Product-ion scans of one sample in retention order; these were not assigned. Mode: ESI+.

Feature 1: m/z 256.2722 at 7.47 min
254.1422 (4), 254.2484 (100)

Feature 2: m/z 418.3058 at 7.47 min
155.0423 (27), 166.0839 (53), 169.9915 (32), 173.9885 (23), 202.1347 (27), 204.0257 (23), 217.0398 (30), 237.1912 (32), 289.2133 (25), 292.1949 (23), 295.9065 (29), 297.1912 (23), 299.2078 (25), 327.1729 (36), 335.2611 (33), 337.2694 (81), 338.2687 (100), 339.2800 (52), 345.1869 (24), 351.1559 (24), 353.2131 (26), 371.2118 (27), 372.2078 (34), 373.2021 (43), 374.2957 (27), 379.2553 (29), 380.2736 (23), 383.2082 (23), 386.2245 (40), 392.3320 (32), 415.3049 (32), 416.1649 (30), 416.2038 (24), 416.2947 (25)

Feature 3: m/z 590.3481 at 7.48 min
159.1192 (5), 167.0706 (5), 177.0670 (6), 177.1358 (5), 181.0789 (5), 182.8178 (5), 205.1240 (6), 209.2360 (6), 216.1614 (5), 216.9343 (5), 221.1239 (6), 252.1449 (6), 253.8536 (5), 255.1237 (16), 256.1225 (5), 303.1921 (5), 309.1293 (9), 313.2613 (5), 334.2493 (5), 337.2711 (100), 338.0179 (5), 338.2693 (23), 350.1598 (7), 352.1709 (24), 353.1817 (8), 357.2551 (6), 358.1996 (5), 372.0015 (6), 376.2206 (8), 406.1863 (9), 407.1879 (11), 454.0983 (5), 459.3331 (10), 581.1619 (5), 587.3025 (9), 587.4106 (5)

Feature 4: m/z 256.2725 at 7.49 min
254.2475 (100)

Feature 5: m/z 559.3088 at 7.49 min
109.0653 (20), 134.0557 (12), 135.0466 (53), 138.0904 (18), 139.0795 (12), 151.0773 (13), 166.0878 (100), 167.0850 (12), 188.0694 (18), 193.0037 (13), 198.1147 (22), 204.1084 (29), 232.0956 (59), 233.1064 (26), 242.2486 (24), 252.2355 (24), 270.0999 (12), 270.1326 (14), 272.0947 (13), 292.2233 (19), 301.1311 (14), 302.1504 (12), 325.1537 (12), 372.2555 (41), 404.2794 (84), 405.1631 (13), 405.2831 (33), 426.2592 (20), 427.2742 (16), 441.2896 (13), 442.2642 (18), 462.2425 (32), 509.2957 (12), 523.3088 (89), 524.3176 (23), 556.7957 (13)

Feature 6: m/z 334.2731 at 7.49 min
112.1220 (33), 114.9568 (30), 125.0337 (36), 126.1306 (30), 131.0058 (54), 135.0826 (29), 139.1476 (31), 146.0219 (46), 151.0846 (37), 165.1016 (35), 174.0594 (30), 177.1210 (100), 179.1192 (31), 181.1994 (31), 185.9677 (32), 186.1285 (66), 230.2751 (31), 236.1415 (34), 237.1606 (30), 237.2219 (32), 238.2274 (29), 253.2075 (31), 254.2469 (62), 256.2663 (79), 258.8001 (43), 258.8257 (43), 278.2493 (47), 288.9259 (35), 295.1957 (33), 297.2144 (53), 307.2308 (30), 315.2877 (89), 316.2862 (31), 331.2264 (31)

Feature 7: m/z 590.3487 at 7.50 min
173.0870 (7), 176.0673 (11), 178.0877 (9), 217.0896 (8), 255.1207 (9), 255.1899 (7), 256.1346 (8), 278.2434 (11), 279.1194 (7), 309.1310 (17), 331.2264 (7), 332.2519 (7), 335.2393 (8), 336.8549 (6), 337.2707 (100), 338.2766 (38), 351.1672 (7), 352.1742 (18), 353.2131 (8), 365.2751 (6), 371.2192 (6), 376.2012 (11), 406.1722 (6), 421.1840 (7), 422.1686 (6), 436.2057 (10), 453.2720 (7), 459.3346 (8), 460.3207 (6), 490.2650 (11), 534.2609 (7), 571.3433 (6), 587.4327 (6), 588.3277 (8), 588.4044 (9), 588.8464 (7)

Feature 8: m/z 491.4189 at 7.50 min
129.9801 (6), 130.0368 (7), 132.0363 (8), 167.0757 (6), 167.0937 (9), 177.1229 (42), 177.2259 (6), 186.1308 (17), 188.1007 (7), 195.1207 (6), 197.0700 (6), 204.1422 (6), 204.1906 (8), 209.0835 (6), 218.0463 (7), 221.1535 (6), 225.1118 (7), 235.0941 (6), 237.1147 (7), 291.2062 (6), 326.2775 (7), 334.2616 (100), 334.7671 (31), 335.2672 (6), 335.7422 (8), 335.7677 (6), 337.2859 (7), 339.6723 (8), 341.1919 (7), 347.2747 (6), 365.2751 (6), 385.7360 (6), 386.2363 (7), 446.4139 (9), 453.3264 (13), 471.3264 (6)

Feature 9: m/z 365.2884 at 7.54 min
110.1031 (63), 138.0958 (53), 142.0821 (62), 143.0917 (58), 167.0627 (58), 172.0337 (53), 177.1654 (57), 184.0517 (71), 189.1662 (59), 198.2166 (73), 217.1481 (67), 265.2532 (66), 268.2523 (57), 273.2245 (53), 278.2225 (61), 278.9431 (61), 279.2123 (62), 283.1386 (77), 285.1373 (58), 301.2206 (75), 303.1454 (66), 305.1523 (58), 314.1737 (61), 319.2186 (54), 321.2509 (78), 322.2495 (100), 322.9474 (73), 324.2319 (65), 326.2162 (61), 333.2362 (54), 337.2455 (54), 342.2950 (58), 348.2279 (54), 350.2755 (54), 355.2197 (54), 363.2791 (81)

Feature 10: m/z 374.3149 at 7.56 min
151.0332 (30), 161.1529 (31), 164.9660 (30), 171.1268 (41), 207.0345 (30), 219.0490 (28), 222.1367 (30), 226.9601 (32), 238.8976 (33), 255.2500 (29), 280.2304 (43), 281.2538 (32), 285.1776 (28), 291.3112 (28), 304.1870 (33), 312.8773 (29), 313.2822 (33), 325.1283 (30), 326.3707 (32), 327.2554 (33), 332.1392 (31), 332.2298 (29), 336.1540 (32), 336.2580 (44), 337.2389 (99), 337.2511 (73), 337.2651 (100), 338.2709 (38), 350.2094 (30), 351.3981 (33), 357.8869 (28), 371.2457 (33), 372.1892 (32), 372.2316 (57), 372.3006 (31), 372.3274 (33)

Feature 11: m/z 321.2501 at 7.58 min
123.1212 (9), 141.0572 (9), 149.0908 (7), 157.0801 (7), 178.1114 (9), 182.9037 (8), 185.1383 (10), 201.1289 (10), 209.1466 (8), 221.1267 (11), 221.1504 (11), 247.0187 (9), 247.1500 (9), 257.2436 (10), 261.2765 (9), 262.0134 (9), 275.2176 (7), 276.2020 (6), 277.0888 (12), 277.1716 (7), 277.2014 (7), 278.2856 (9), 279.2156 (7), 279.9075 (7), 281.2538 (7), 287.1969 (8), 287.2367 (11), 287.2913 (7), 304.1765 (8), 305.2461 (8), 318.6684 (7), 319.0978 (7), 319.1469 (8), 319.1820 (7), 319.2267 (100)

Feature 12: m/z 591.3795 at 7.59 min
164.1162 (45), 169.0999 (46), 172.1380 (39), 182.1511 (41), 183.1352 (57), 210.0798 (53), 210.1548 (42), 218.8723 (60), 227.0500 (45), 227.1849 (43), 237.1091 (100), 250.1301 (50), 250.1616 (50), 267.1455 (45), 268.2131 (43), 274.0736 (42), 274.1889 (50), 277.1981 (44), 312.2231 (40), 318.1993 (42), 322.1607 (49), 322.2542 (48), 364.2094 (47), 364.2489 (42), 367.2013 (41), 395.2254 (62), 436.1813 (74), 437.2426 (41), 477.2886 (61), 493.2966 (46), 529.9284 (41), 584.2493 (40), 588.3325 (42), 588.4850 (40), 589.3453 (40), 589.4663 (41)

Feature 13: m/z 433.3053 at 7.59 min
105.0664 (6), 111.0403 (6), 119.0842 (7), 125.0647 (9), 139.0395 (7), 139.0911 (6), 153.0604 (16), 159.1137 (8), 161.1403 (6), 163.0577 (7), 168.0800 (14), 169.1003 (9), 171.1138 (6), 177.1265 (6), 181.0814 (7), 199.1419 (6), 201.1599 (7), 227.1729 (7), 232.0352 (8), 243.1712 (8), 245.1867 (8), 285.1910 (7), 297.1876 (6), 303.1942 (100), 304.1965 (51), 317.2029 (7), 332.1537 (6), 372.2122 (6), 407.1554 (7), 413.1789 (8), 415.3330 (7), 430.2448 (7), 430.3045 (7), 431.1510 (7), 431.2931 (12), 431.3906 (6)

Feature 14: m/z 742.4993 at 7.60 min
110.9124 (12), 133.1059 (12), 180.1376 (12), 234.1064 (20), 250.0766 (11), 261.1639 (11), 281.0269 (16), 288.9256 (10), 290.1728 (20), 291.1762 (12), 322.2399 (12), 326.1802 (12), 347.1947 (14), 355.2872 (13), 368.0175 (10), 374.3108 (20), 390.2699 (12), 405.2509 (11), 414.2633 (18), 418.2695 (10), 430.9940 (12), 459.1781 (11), 474.9423 (10), 481.2117 (10), 492.7312 (10), 531.3204 (18), 531.3569 (13), 597.4167 (12), 615.3692 (15), 628.3940 (100), 629.3878 (34), 630.4144 (11), 641.3967 (13), 684.2349 (11), 698.4943 (11), 721.4249 (10)

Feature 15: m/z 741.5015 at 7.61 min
133.0875 (7), 133.1035 (9), 173.0919 (8), 214.0021 (7), 273.1881 (7), 282.1651 (7), 290.1760 (20), 291.1616 (8), 319.1686 (7), 325.1696 (8), 339.1916 (8), 347.1837 (7), 408.2759 (11), 413.2789 (8), 422.2578 (7), 428.2104 (7), 438.2101 (10), 460.9230 (7), 517.2957 (7), 518.2916 (9), 531.3545 (7), 532.3259 (7), 542.5692 (7), 604.4047 (8), 613.3882 (7), 614.3779 (17), 628.3893 (100), 629.3979 (51), 630.4127 (14), 647.4717 (7), 668.2592 (7), 713.3890 (8), 720.4879 (8), 732.8293 (8), 738.3761 (7), 738.8357 (8)

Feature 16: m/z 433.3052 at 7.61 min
125.0621 (8), 131.0891 (7), 133.1058 (7), 137.0922 (6), 145.1024 (7), 146.0409 (6), 153.0597 (7), 154.0602 (10), 156.0743 (7), 163.1134 (9), 167.1148 (9), 169.0886 (7), 177.1281 (7), 178.1289 (13), 181.1154 (6), 183.0193 (6), 185.1463 (7), 187.1167 (11), 196.1046 (6), 215.1765 (14), 225.1772 (7), 228.1603 (7), 229.1410 (8), 243.1748 (16), 244.1752 (12), 259.1294 (7), 287.1697 (8), 303.1939 (100), 304.1957 (20), 311.3044 (8), 333.2312 (9), 357.3749 (7), 362.1823 (8), 368.2005 (9), 390.2261 (7), 392.9464 (6)

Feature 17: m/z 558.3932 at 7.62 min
95.0905 (16), 109.0680 (21), 129.9799 (15), 135.0452 (40), 144.9922 (17), 166.0928 (22), 166.1126 (20), 167.0935 (17), 181.1214 (17), 232.0896 (24), 251.0905 (17), 263.1318 (16), 269.1097 (17), 292.1877 (17), 296.1457 (18), 323.2511 (16), 353.2425 (17), 357.2584 (16), 372.2619 (16), 373.2836 (16), 384.2808 (30), 388.1970 (16), 396.2627 (19), 404.2770 (16), 410.2729 (40), 412.2724 (16), 413.7409 (17), 426.2639 (30), 428.2823 (26), 442.2918 (100), 443.2944 (48), 460.2909 (26), 471.3300 (18), 523.3099 (24), 524.3188 (18), 555.3104 (17)

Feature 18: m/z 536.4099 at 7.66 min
114.0562 (8), 119.0887 (7), 133.1067 (8), 135.0825 (8), 145.1001 (8), 160.1108 (10), 161.0944 (12), 162.1140 (8), 163.1491 (9), 178.1214 (27), 179.0992 (8), 183.0463 (8), 196.1252 (9), 202.0669 (12), 205.0640 (7), 211.1394 (9), 271.0650 (7), 278.2488 (27), 279.2449 (10), 282.1319 (7), 291.2025 (7), 294.2109 (12), 335.2499 (7), 344.9353 (7), 356.2642 (10), 412.2452 (7), 413.2921 (8), 440.2571 (25), 451.2662 (7), 472.3439 (14), 473.3483 (20), 495.3473 (13), 504.3698 (100), 505.3653 (34), 506.3755 (18), 533.3674 (7)

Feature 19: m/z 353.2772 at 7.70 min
113.0258 (36), 119.0841 (33), 135.0800 (31), 147.1150 (41), 153.1256 (28), 155.0345 (34), 156.0443 (28), 160.1340 (28), 171.1031 (27), 179.1854 (26), 183.1295 (31), 218.1838 (30), 225.1561 (27), 231.1404 (46), 242.0347 (36), 249.1522 (31), 261.2278 (28), 294.2552 (39), 304.2420 (29), 311.2532 (26), 311.6781 (33), 313.2746 (26), 335.9200 (33), 336.2537 (58), 339.1510 (33), 350.1717 (36), 350.2834 (26), 351.1920 (32), 351.2701 (100), 351.7601 (42)

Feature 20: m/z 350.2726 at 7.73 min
107.0579 (43), 108.0441 (43), 115.9508 (56), 129.9892 (48), 131.0096 (51), 135.0502 (55), 147.0960 (43), 149.1055 (67), 151.0870 (63), 159.0947 (70), 162.0761 (49), 169.0461 (48), 177.0616 (67), 179.1059 (57), 223.0474 (92), 229.0780 (52), 231.1434 (56), 239.2377 (100), 249.0930 (64), 252.9289 (45), 275.2595 (47), 281.9017 (49), 286.2269 (47), 293.1648 (43), 295.1905 (50), 303.2443 (86), 304.1836 (45), 304.2457 (59), 311.2679 (56), 313.2813 (62), 321.2543 (49), 329.2451 (59), 331.2734 (57), 332.2191 (53), 347.2561 (43), 348.2519 (44)

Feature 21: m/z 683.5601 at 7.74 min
107.0476 (6), 173.0817 (6), 188.0870 (6), 226.9452 (6), 237.0410 (6), 242.1002 (6), 280.8937 (8), 289.2201 (6), 291.1959 (6), 299.0082 (5), 299.1114 (5), 326.2738 (6), 329.2343 (6), 331.2299 (6), 352.2415 (6), 353.2665 (100), 354.2674 (24), 355.2011 (6), 355.2733 (12), 357.1122 (8), 357.2437 (6), 375.3086 (6), 383.2806 (8), 385.2579 (6), 388.3072 (7), 403.2312 (6), 459.2082 (6), 495.2164 (6), 514.2240 (6), 516.8981 (5), 539.4001 (6), 576.1417 (6), 597.3441 (9), 639.3008 (7), 649.4229 (6), 681.4482 (13)

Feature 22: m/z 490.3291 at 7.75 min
111.0424 (26), 136.0322 (25), 158.9621 (41), 169.0951 (25), 176.0677 (45), 179.1111 (23), 219.0725 (29), 223.0925 (30), 255.0784 (26), 260.1201 (29), 264.1198 (26), 266.1312 (83), 267.1356 (24), 285.2112 (26), 288.9224 (26), 298.1486 (24), 320.1427 (26), 322.2149 (26), 347.2114 (31), 354.2605 (22), 357.2812 (24), 371.2303 (25), 395.8268 (29), 413.2667 (51), 421.2327 (25), 432.1967 (43), 455.7485 (30), 461.2822 (28), 471.1532 (23), 473.3754 (24), 487.1388 (24), 487.2574 (25), 487.3391 (100), 488.2504 (27), 488.3177 (37), 488.3617 (41)

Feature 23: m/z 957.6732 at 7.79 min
158.9782 (5), 163.1186 (4), 197.1369 (4), 226.9510 (5), 266.1370 (7), 312.1704 (4), 320.1461 (5), 353.1230 (6), 365.2634 (4), 367.2737 (5), 418.0782 (4), 422.1804 (4), 431.9031 (4), 489.3719 (4), 490.3151 (100), 491.3162 (33), 491.3825 (10), 491.5431 (6), 492.3158 (11), 493.3717 (5), 503.4178 (5), 593.2858 (4), 618.4097 (5), 720.8585 (5), 750.8024 (5), 892.5405 (4), 953.4194 (4)

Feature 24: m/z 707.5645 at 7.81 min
121.0529 (7), 147.0793 (6), 193.0857 (6), 217.1573 (6), 228.0768 (5), 264.1694 (6), 299.2022 (6), 328.2753 (6), 331.2195 (6), 343.1943 (5), 359.1532 (6), 363.3016 (5), 365.2665 (100), 366.2758 (19), 367.2401 (6), 367.2697 (11), 370.3040 (5), 374.3180 (6), 382.2085 (7), 406.2375 (8), 407.2245 (7), 413.3333 (12), 424.7768 (7), 432.3134 (6), 433.3149 (6), 462.3091 (7), 490.3077 (5), 504.3790 (8), 512.1471 (8), 565.9358 (6), 587.3224 (6), 595.2803 (7), 598.2983 (6), 693.3557 (6), 704.5341 (6), 705.4163 (6)

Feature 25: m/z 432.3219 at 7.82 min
85.1050 (25), 114.0521 (29), 135.0017 (28), 175.0792 (30), 208.1289 (31), 218.1697 (24), 226.9545 (90), 241.1447 (27), 249.1465 (24), 255.2185 (34), 263.1968 (29), 264.1583 (42), 299.1944 (24), 308.1396 (25), 311.1908 (56), 311.3065 (25), 317.1890 (27), 322.2188 (26), 344.3079 (25), 353.2244 (33), 361.2068 (24), 363.2845 (33), 365.2664 (100), 366.2726 (40), 367.2817 (27), 369.1293 (27), 380.2224 (24), 389.1860 (29), 390.2582 (25), 392.2791 (75), 393.2689 (35), 423.2157 (25), 430.2959 (40), 430.3309 (25), 430.4027 (40), 430.7978 (27)

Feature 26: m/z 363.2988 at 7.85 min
99.9687 (48), 142.9967 (58), 160.9334 (46), 173.0818 (49), 190.1253 (65), 194.1264 (44), 195.0338 (55), 197.1315 (43), 199.1393 (69), 211.1339 (58), 222.0480 (44), 224.9507 (48), 232.1355 (46), 236.1446 (50), 240.0863 (64), 248.1709 (54), 257.1865 (58), 292.0964 (51), 293.1718 (46), 299.1892 (93), 302.2473 (50), 304.2983 (46), 304.7184 (65), 307.1402 (44), 308.9419 (46), 313.1452 (62), 316.2332 (45), 317.2210 (83), 334.2712 (46), 348.7780 (70), 352.3986 (51), 361.1577 (87), 361.2018 (51), 361.2326 (100), 361.2654 (90), 361.3506 (44)

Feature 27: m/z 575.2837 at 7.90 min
135.0481 (69), 164.0727 (60), 166.0741 (51), 166.0997 (65), 174.9447 (72), 206.0765 (63), 220.2016 (60), 228.9875 (56), 243.1255 (49), 245.1211 (49), 246.1001 (63), 250.2181 (56), 261.2216 (60), 277.2045 (57), 288.1313 (68), 297.1256 (76), 309.2491 (57), 313.2679 (63), 319.2077 (53), 333.1840 (53), 342.2763 (100), 353.2612 (61), 353.3397 (61), 359.1485 (63), 361.1722 (49), 366.0887 (61), 404.2820 (53), 410.8002 (51), 444.2443 (49), 481.1285 (53), 529.3099 (68), 539.2889 (75), 542.2819 (55), 549.7943 (64), 572.3558 (51), 573.2910 (63)

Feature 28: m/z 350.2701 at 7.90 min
85.0773 (44), 112.0235 (59), 127.1445 (59), 137.0177 (46), 155.0346 (41), 159.1212 (52), 199.1614 (51), 207.1660 (39), 209.1091 (47), 223.0408 (49), 227.1308 (43), 230.0182 (48), 231.1359 (69), 239.2333 (100), 240.2400 (44), 254.2782 (54), 306.2826 (52), 313.2720 (94), 314.2762 (54), 315.2672 (52), 316.0663 (54), 318.1636 (54), 327.1796 (66), 329.2411 (53), 331.2151 (51), 331.2867 (72), 332.2827 (47), 339.6608 (59), 347.2520 (42)

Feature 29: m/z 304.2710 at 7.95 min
135.0758 (78), 166.0411 (71), 201.1687 (75), 231.2151 (90), 241.1541 (100), 243.9830 (73), 259.2357 (73), 263.9268 (69), 267.1590 (75), 272.2852 (92), 273.1131 (71), 274.1333 (73)

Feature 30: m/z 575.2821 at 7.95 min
122.8853 (9), 129.0605 (8), 135.0457 (7), 140.0809 (6), 148.0774 (12), 149.0653 (17), 150.0650 (8), 165.0531 (7), 180.1031 (21), 189.1692 (6), 208.1154 (6), 220.9289 (7), 232.0992 (6), 234.1061 (14), 235.0851 (7), 245.1372 (7), 246.1122 (56), 247.1182 (29), 254.1487 (7), 295.1236 (7), 295.2672 (7), 304.2598 (10), 317.0900 (6), 348.3287 (8), 359.1583 (7), 365.2716 (7), 407.2203 (7), 414.2802 (8), 423.3101 (6), 476.2436 (9), 477.3015 (7), 537.3263 (12), 538.3218 (13), 555.3370 (7), 573.3090 (100), 573.3936 (10)

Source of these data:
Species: Cyanobacteria
MS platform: maXis
Preparation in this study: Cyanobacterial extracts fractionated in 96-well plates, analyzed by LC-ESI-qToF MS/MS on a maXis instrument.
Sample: method: LC-ESI-qToF MS/MS, maXis
Dataset: Cyanobacteria
